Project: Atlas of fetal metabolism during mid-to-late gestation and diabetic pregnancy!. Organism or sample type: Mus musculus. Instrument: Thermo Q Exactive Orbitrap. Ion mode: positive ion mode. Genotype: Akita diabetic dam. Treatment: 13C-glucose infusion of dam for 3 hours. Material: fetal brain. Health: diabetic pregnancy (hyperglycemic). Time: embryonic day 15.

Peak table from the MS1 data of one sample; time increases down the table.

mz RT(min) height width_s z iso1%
229.1986 12.48 1.1e4 300 - -
277.1981 12.48 9.2e3 307 - -
157.0855 12.48 8.3e3 96 - -
276.0703 12.54 1.8e5 20 1 13
492.1807 12.54 1.6e5 17 1 24
286.0548 12.54 1.2e5 20 1 13
194.0441 12.54 1.1e5 20 - -
212.0140 12.54 1.0e5 10 - -
212.1049 12.54 1.0e5 37 - -
986.1932 12.54 9.5e4 20 1 39
326.0890 12.54 8.8e4 20 - -
258.0599 12.54 8.6e4 20 - -
213.0936 12.54 8.5e4 57 - -
212.0549 12.54 8.4e4 23 - -
353.1176 12.54 8.4e4 20 1 22
681.0991 12.54 7.8e4 20 1 28
533.1627 12.54 6.8e4 23 1 30
73.9024 12.54 6.4e4 17 - -
571.1185 12.54 4.9e4 23 - -
367.1333 12.54 4.7e4 23 - -
981.2395 12.54 4.2e4 16 - -
160.0751 12.54 4.2e4 36 - -
130.0492 12.54 3.9e4 27 - -
710.0752 12.54 3.9e4 26 - -
212.1175 12.54 3.7e4 30 - -
643.1433 12.54 3.3e4 20 - -
80.5181 12.54 3.0e4 20 - -
212.0755 12.54 3.0e4 33 - -
129.0170 12.54 2.8e4 17 - -
490.1494 12.54 2.7e4 23 - -
102.0551 12.54 2.4e4 654 - -
262.0496 12.54 2.3e4 30 - -
348.0709 12.54 2.2e4 30 - -
73.3518 12.54 2.1e4 13 - -
813.2072 12.54 2.1e4 13 - -
216.6311 12.54 1.9e4 29 - -
95.0606 12.54 1.7e4 156 - -
111.0067 12.54 1.6e4 13 - -
452.3199 12.54 1.5e4 91 - -
703.0785 12.54 1.5e4 20 - -
439.2094 12.54 1.3e4 27 - -
147.0800 12.54 1.2e4 20 - -
257.1792 12.59 2.0e5 23 - -
252.1625 12.59 1.4e5 23 - -
212.0859 12.59 1.1e5 47 - -
254.1691 12.59 6.8e4 23 - -
385.0713 12.59 6.5e4 33 1 28
252.1432 12.59 6.1e4 611 - -
322.0161 12.59 5.8e4 20 - -
321.9203 12.59 5.4e4 27 - -
212.0807 12.59 5.0e4 47 - -
256.1751 12.59 3.6e4 29 - -
492.1383 12.59 3.4e4 27 - -
621.3166 12.59 3.2e4 17 - -
876.2122 12.59 2.7e4 17 - -
212.1109 12.59 2.7e4 43 - -
255.1724 12.59 2.5e4 23 - -
567.2484 12.59 2.3e4 14 - -
246.1673 12.59 2.0e4 14 - -
621.6931 12.59 1.7e4 23 - -
233.1489 12.59 1.6e4 14 - -
328.0953 12.59 1.5e4 20 - -
667.1036 12.59 1.5e4 13 - -
246.2235 12.59 1.4e4 20 - -
215.1019 12.59 1.4e4 43 - -
743.1012 12.59 1.1e4 14 - -
463.0940 12.59 1.0e4 14 - -
354.2835 12.59 9.8e3 64 - -
151.0862 12.59 9.3e3 86 - -
253.1658 12.65 1.2e5 23 - -
212.0116 12.65 1.1e5 37 - -
174.1232 12.65 6.6e4 23 - -
229.1537 12.65 5.3e4 26 - -
401.0485 12.65 3.7e4 33 - -
212.1367 12.65 3.7e4 40 - -
382.1990 12.65 2.6e4 40 - -
212.0687 12.65 2.4e4 17 - -
247.1774 12.65 2.3e4 23 - -
257.1681 12.65 2.1e4 108 - -
290.2678 12.65 1.7e4 317 - -
459.0475 12.65 1.3e4 20 - -
117.0658 12.65 1.2e4 415 - -
274.1749 12.65 1.1e4 14 - -
282.2204 12.65 9.1e3 610 - -
274.2727 12.65 7.7e3 40 - -
366.0392 12.71 1.1e5 27 1 13
147.0761 12.71 4.6e4 84 - -
212.1240 12.71 3.4e4 33 - -
123.5940 12.71 2.7e4 26 - -
464.0025 12.71 1.9e4 17 - -
382.0132 12.71 1.7e4 17 - -
209.0685 12.71 1.1e4 20 - -
407.0533 12.77 2.9e4 20 - -
388.0210 12.77 2.7e4 20 - -
363.0450 12.77 1.9e4 27 - -
423.0301 12.77 1.6e4 17 - -
267.0707 12.77 1.2e4 20 - -
384.2195 12.77 1.2e4 63 - -
173.1280 12.77 1.2e4 503 - -
251.0536 12.77 9.0e3 27 - -
